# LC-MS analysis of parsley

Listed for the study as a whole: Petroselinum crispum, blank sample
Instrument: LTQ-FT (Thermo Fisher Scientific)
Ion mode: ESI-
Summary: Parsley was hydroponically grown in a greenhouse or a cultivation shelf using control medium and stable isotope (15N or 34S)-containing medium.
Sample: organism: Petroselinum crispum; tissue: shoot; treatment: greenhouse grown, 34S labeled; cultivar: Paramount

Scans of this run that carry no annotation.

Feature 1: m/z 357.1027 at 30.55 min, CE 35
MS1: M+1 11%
HIGH (>20%)	233.1158,249.1279,269.0618,339.2415
MID (5-20%)	112.9798,161.0577,177.0767,195.1751

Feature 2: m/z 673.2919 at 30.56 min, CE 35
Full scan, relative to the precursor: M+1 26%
HIGH (>20%)	309.1895
MID (5-20%)	627.3366
LOW (<5%)	511.2747

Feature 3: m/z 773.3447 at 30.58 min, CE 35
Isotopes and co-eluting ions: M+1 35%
HIGH (>20%)	309.0706,555.3402,575.9723,644.1944,719.2261,729.2891,737.2308,739.1873,755.1591
MID (5-20%)	431.2012,625.4291,643.0609,687.1646,756.0683

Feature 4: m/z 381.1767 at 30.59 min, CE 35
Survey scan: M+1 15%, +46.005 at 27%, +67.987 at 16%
HIGH (>20%)	249.0316,335.2500,363.2005
MID (5-20%)	125.0474,219.0286,233.0637,241.2846,261.0999,337.1550,345.2139
LOW (<5%)	320.9767

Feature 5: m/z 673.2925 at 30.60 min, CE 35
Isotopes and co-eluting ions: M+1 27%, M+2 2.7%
HIGH (>20%)	309.2083
MID (5-20%)	627.2704

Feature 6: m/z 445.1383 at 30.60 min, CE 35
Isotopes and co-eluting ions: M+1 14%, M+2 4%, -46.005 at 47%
HIGH (>20%)	399.2214,401.1394
MID (5-20%)	381.3111,409.1621,415.1693,427.2564

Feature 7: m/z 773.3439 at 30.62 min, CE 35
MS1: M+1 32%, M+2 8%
HIGH (>20%)	309.1193,693.2534,729.2910,737.1816,738.2343,755.1553
MID (5-20%)	341.2262,590.0604,607.7086,609.1653,611.3804,643.1733,705.2958,721.2601

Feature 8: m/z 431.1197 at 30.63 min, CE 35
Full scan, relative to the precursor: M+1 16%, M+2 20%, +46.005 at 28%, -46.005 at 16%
HIGH (>20%)	137.0343,299.1067
MID (5-20%)	179.0256,293.1718,311.1769

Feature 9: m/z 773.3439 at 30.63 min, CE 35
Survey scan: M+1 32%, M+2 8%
HIGH (>20%)	645.2972,676.0494,693.9354,720.1365,738.2265,756.2166
MID (5-20%)	410.0326,522.1602,540.4175,575.8973,644.6768,684.2695,698.9439,728.0598

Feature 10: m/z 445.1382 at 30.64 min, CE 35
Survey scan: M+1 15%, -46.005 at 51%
HIGH (>20%)	399.2341,401.1763
MID (5-20%)	381.1696

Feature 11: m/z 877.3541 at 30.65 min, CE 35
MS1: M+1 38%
HIGH (>20%)	287.7261,499.1722,513.0782,525.4243,566.9149,701.4311,715.2255,721.5590,808.3508,860.4318
MID (5-20%)	781.5482,815.2616

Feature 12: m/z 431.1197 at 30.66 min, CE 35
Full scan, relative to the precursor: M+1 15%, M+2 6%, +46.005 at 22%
HIGH (>20%)	136.9498,299.1060
MID (5-20%)	179.0037,293.0378,385.1726
LOW (<5%)	191.0799,311.1563

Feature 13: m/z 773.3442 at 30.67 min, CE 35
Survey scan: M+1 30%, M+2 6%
HIGH (>20%)	410.1216,645.2390,720.0400,730.0195,738.3353,756.1641
MID (5-20%)	485.8033,501.0281,540.2083,591.1188,611.3842,627.3597,646.3478,694.3198

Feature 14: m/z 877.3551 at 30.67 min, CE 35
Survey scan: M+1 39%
HIGH (>20%)	298.1230,522.6430,543.2746,566.1903,567.1104,583.5307,694.2518,715.2720,719.4204,726.7270,833.1368,842.9987,846.5604,859.4857

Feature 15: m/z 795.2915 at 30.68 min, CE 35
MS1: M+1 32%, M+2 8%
HIGH (>20%)	431.2557
MID (5-20%)	363.0571,653.4310,751.0318
LOW (<5%)	663.6655,776.4688,778.0416

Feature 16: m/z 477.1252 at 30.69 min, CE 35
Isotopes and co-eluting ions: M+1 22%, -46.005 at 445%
HIGH (>20%)	177.1874,227.1252,235.0683,345.2415,356.2948,357.0281,375.7409,395.2541,397.2787,416.9804,431.0456,433.0013,441.4080,459.2489

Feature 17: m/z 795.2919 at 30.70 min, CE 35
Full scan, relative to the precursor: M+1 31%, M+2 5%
HIGH (>20%)	431.1398
MID (5-20%)	363.2560,485.1409,777.1285
LOW (<5%)	429.1967

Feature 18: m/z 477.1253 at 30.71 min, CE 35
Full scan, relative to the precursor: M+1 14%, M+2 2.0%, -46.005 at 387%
HIGH (>20%)	206.9834,275.2797,285.2162,297.3340,313.3470,323.1153,345.1277,347.2079,395.3147,431.2952,432.8481,433.4743,458.7417,459.3607

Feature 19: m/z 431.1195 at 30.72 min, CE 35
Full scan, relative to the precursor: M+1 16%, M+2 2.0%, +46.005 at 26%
HIGH (>20%)	136.9806,299.0165
MID (5-20%)	137.9338,179.1105,293.1841,300.0380,311.0670
LOW (<5%)	191.0079

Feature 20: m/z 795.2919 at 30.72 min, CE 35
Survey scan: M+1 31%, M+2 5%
HIGH (>20%)	282.2689,431.1481,432.1351,448.3223,450.4690,666.8201,698.1672,706.4265,710.0069,734.0714,751.0871,762.3286,765.8378,778.4688

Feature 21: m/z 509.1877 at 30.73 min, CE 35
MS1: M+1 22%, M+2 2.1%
HIGH (>20%)	310.9829,462.4239,463.2707,491.2587
MID (5-20%)	221.0669,249.9323,250.8434,347.1059,371.3077,419.2390,436.8058,464.1694,465.1807,473.1558

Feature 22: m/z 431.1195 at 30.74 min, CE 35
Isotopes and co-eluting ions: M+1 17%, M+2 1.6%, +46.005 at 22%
HIGH (>20%)	136.9908,299.0449
MID (5-20%)	179.0414,293.1750
LOW (<5%)	138.0673,311.0687

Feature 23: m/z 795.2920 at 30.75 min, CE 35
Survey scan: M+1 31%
HIGH (>20%)	486.2386,544.2565,778.3304
MID (5-20%)	310.0854,431.6514,485.2782,596.2363,615.8643,676.2436,752.2718,758.6553,760.1660,776.0597,780.4673

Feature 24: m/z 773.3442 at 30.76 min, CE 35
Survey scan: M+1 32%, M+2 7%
HIGH (>20%)	309.2211,342.1483,343.1950,431.1128,596.2428,655.2571,721.2397,739.1198,757.3962
MID (5-20%)	576.3246,599.2866,646.2164,687.3291,756.5234

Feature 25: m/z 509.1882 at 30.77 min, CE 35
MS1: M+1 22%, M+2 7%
HIGH (>20%)	311.0934,463.1534
MID (5-20%)	293.0809,401.1608,448.1490,462.5031,465.2610,491.2423
LOW (<5%)	437.1555,464.2086,500.5549

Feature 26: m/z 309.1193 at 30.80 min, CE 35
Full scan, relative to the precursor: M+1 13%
HIGH (>20%)	100.9384,112.9800,119.0323,130.8779,143.0569,147.0412,160.9254,178.9126
MID (5-20%)	88.9977,124.9988,148.9755,181.1753,291.0505
LOW (<5%)	222.9920

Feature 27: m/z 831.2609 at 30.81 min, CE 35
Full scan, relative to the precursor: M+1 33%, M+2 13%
HIGH (>20%)	431.1772,813.1816
MID (5-20%)	264.2089,383.2807,398.2522,399.0092,433.3246,484.1820,529.1943,619.2081,669.4819,670.2250,716.3278,812.1559

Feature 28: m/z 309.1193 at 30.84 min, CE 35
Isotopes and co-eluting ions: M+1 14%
HIGH (>20%)	101.0531,112.9807,118.9936,131.0127,143.0288,147.1009,160.9225,178.9368,181.0597
MID (5-20%)	88.9706,125.0086,148.9082,263.1717,291.3318

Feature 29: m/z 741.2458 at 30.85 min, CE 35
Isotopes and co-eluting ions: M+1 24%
HIGH (>20%)	309.1563
MID (5-20%)	431.1995

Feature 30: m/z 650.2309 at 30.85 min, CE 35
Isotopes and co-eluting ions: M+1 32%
HIGH (>20%)	431.1158
MID (5-20%)	218.1892
